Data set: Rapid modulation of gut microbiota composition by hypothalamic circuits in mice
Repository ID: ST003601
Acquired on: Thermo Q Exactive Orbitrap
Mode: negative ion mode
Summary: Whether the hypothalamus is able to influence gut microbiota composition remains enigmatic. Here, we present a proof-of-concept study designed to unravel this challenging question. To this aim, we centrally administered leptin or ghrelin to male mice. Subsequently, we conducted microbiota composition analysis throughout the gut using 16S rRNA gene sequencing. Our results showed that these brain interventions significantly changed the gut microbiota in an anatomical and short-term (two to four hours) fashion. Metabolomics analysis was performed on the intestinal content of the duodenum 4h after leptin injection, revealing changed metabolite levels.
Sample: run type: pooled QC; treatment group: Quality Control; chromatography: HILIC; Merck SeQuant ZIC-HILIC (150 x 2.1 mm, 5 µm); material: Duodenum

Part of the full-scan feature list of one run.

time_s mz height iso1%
1139 61.988 5.8e6 -
1139 128.934 7.9e5 4
1142 89.025 3.6e6 -
1142 162.840 1.7e6 -
1146 91.004 1.9e8 -
1155 61.988 5.5e6 -
1168 92.008 4.7e6 -
1172 160.843 2.0e6 -
1178 126.937 1.1e6 -
1181 91.004 2.1e8 2
1181 187.862 5.0e6 -
1181 89.025 3.6e6 -
1181 189.859 3.2e6 -
1181 162.840 2.2e6 -
1184 214.880 2.7e6 -
1184 160.843 2.2e6 -
1191 216.877 8.4e5 -
1201 91.007 1.6e6 -
1204 91.004 2.0e8 -
1233 174.957 2.8e6 3
1245 91.004 2.0e8 -
1249 128.934 7.0e5 -
1268 91.004 2.1e8 -
1274 89.025 3.6e6 -
1290 91.002 1.4e6 -
1316 91.004 2.1e8 2
1319 146.967 8.9e6 0
1348 91.002 1.6e6 -
1354 146.967 8.8e6 -
1358 91.004 2.1e8 -
1364 61.988 5.5e6 -
1364 190.929 8.5e5 -
1367 91.002 1.5e6 -
1377 93.009 2.1e6 -
1396 61.988 6.1e6 -
1399 146.967 9.3e6 -
1399 92.008 4.7e6 -
1409 61.988 5.8e6 -
1412 146.967 9.2e6 -
1422 91.004 2.0e8 -
1422 61.988 6.1e6 -
1425 243.899 2.7e6 -
1425 93.009 2.0e6 -
1425 245.895 1.1e6 -
1425 192.929 7.8e5 -
1448 91.004 2.0e8 -
1464 146.967 9.2e6 -
1470 91.004 2.0e8 -
1473 160.843 2.2e6 -
1493 91.004 1.9e8 -
1499 146.967 1.0e7 0
1506 61.988 6.4e6 -
1512 91.004 2.0e8 0
1512 92.008 4.6e6 -
1512 160.843 3.0e6 -
1515 146.967 9.9e6 -
1538 91.004 1.9e8 2
1541 241.899 1.7e6 -
1554 129.977 9.9e5 -
1566 91.004 1.8e8 -
1596 91.004 1.9e8 -
1596 89.025 2.3e6 -
1612 93.009 1.5e6 -
1618 91.002 1.3e6 -
1618 235.954 6.9e5 -
1625 91.004 1.7e8 0
1628 146.967 1.2e7 0
1628 214.881 7.5e6 3
1644 93.009 1.6e6 -
1650 91.002 1.3e6 -
1660 68.996 6.9e5 -
1663 164.837 1.8e6 -
1663 93.009 1.5e6 -
1666 91.002 1.2e6 -
1666 185.866 8.2e5 -
1670 159.880 1.1e6 3
1673 91.004 1.6e8 -
1679 89.025 1.7e6 -
1686 189.859 8.9e6 3
1689 187.862 1.4e7 -
1689 61.988 9.6e6 -
1692 91.004 1.5e8 -
1692 121.945 9.1e5 -
1695 61.988 9.8e6 -
1698 68.996 8.5e5 -
1711 89.025 1.5e6 -
1715 160.843 7.3e6 -
1715 231.944 7.3e5 -
1721 86.000 8.6e5 -
1737 61.988 9.3e6 -
1740 164.837 2.2e6 -
1743 61.988 9.8e6 -
1753 61.988 9.3e6 -
1753 92.008 2.5e6 -
1759 80.975 8.3e5 -
1769 133.015 9.5e5 -
1772 61.988 1.0e7 -
1772 121.945 9.6e5 -
1779 91.004 1.0e8 -
1779 86.000 1.2e6 -
1795 149.996 4.9e6 -
1798 68.996 1.0e6 -
1798 80.975 9.4e5 -
1817 91.004 8.7e7 -
1817 86.000 1.3e6 -
1817 132.993 7.2e5 -
1830 61.988 8.0e6 -
1830 68.996 1.1e6 -
1833 133.015 1.0e6 -
1840 89.025 7.6e5 -
1846 91.004 8.4e7 2
1846 61.988 8.4e6 -
1846 128.934 8.8e5 -
1846 132.993 8.3e5 3
1850 86.000 1.4e6 -
1859 126.937 1.3e6 -
1859 80.975 1.0e6 -
1859 121.945 9.1e5 -
1869 91.004 8.3e7 2
1869 61.988 8.7e6 -
1869 86.000 1.4e6 2
1869 89.025 7.6e5 -
1875 133.015 9.6e5 -
1875 132.993 7.1e5 -
1898 86.000 1.4e6 -
1898 132.993 7.3e5 -
1902 132.869 7.6e5 -
1908 91.004 8.1e7 -
1908 61.988 9.6e6 -
1918 80.975 9.5e5 -
1921 61.988 9.4e6 -
1924 132.869 7.7e5 -
1931 89.025 7.0e5 -
1934 86.000 1.4e6 -
1950 61.988 9.2e6 -
1953 91.004 8.1e7 0
1953 86.000 1.5e6 -
1957 133.016 9.8e5 -
1963 149.996 5.5e6 -
1966 124.985 7.6e5 -
1969 91.004 8.2e7 2
